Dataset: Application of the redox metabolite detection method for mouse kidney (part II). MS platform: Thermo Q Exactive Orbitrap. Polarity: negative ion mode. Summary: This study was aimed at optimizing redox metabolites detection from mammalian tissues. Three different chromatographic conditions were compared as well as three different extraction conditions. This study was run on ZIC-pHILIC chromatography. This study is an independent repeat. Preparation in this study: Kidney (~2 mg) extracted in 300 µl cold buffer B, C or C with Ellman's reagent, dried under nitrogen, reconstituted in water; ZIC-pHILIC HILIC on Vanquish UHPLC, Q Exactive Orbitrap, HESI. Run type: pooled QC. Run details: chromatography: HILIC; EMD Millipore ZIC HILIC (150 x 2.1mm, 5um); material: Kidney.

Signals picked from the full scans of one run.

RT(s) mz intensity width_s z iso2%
702 207.015 1.4e5 9 - -
702 150.963 1.3e5 15 - -
702 286.061 1.2e5 9 - -
702 134.047 1.2e5 67 - -
702 197.977 8.7e4 9 - -
702 160.949 8.6e4 24 - -
702 356.099 7.6e4 7 - -
702 72.970 6.9e4 13 - -
702 347.041 6.4e4 5 - -
702 211.972 6.2e4 13 - -
702 257.982 6.0e4 5 - -
702 184.938 5.7e4 15 - -
702 503.055 4.8e4 4 - -
702 278.999 4.6e4 7 - -
702 310.878 4.5e4 6 - -
704 152.989 2.4e5 9 - -
704 366.928 2.3e5 15 - -
704 289.949 1.8e5 16 - -
704 312.008 9.4e4 22 - -
704 588.076 9.2e4 14 1 -
704 340.931 9.0e4 16 - -
704 121.041 7.2e4 65 - -
704 321.131 7.2e4 17 - -
704 278.016 7.0e4 14 - -
704 184.968 6.6e4 44 - -
704 149.097 5.6e4 24 - -
706 216.981 1.2e5 24 - -
706 204.999 1.0e5 17 - -
706 255.985 5.8e4 17 1 -
706 120.972 5.2e4 50 - -
706 116.983 5.0e4 24 - -
707 305.571 8.6e4 12 - -
708 194.906 1.5e5 20 - -
708 390.982 8.2e4 13 - -
708 138.971 6.9e4 13 - -
708 258.882 5.1e4 13 - -
709 633.130 1.5e5 11 1 13
710 305.069 4.1e5 12 - -
710 168.964 1.6e5 15 - -
710 273.002 1.6e5 13 - -
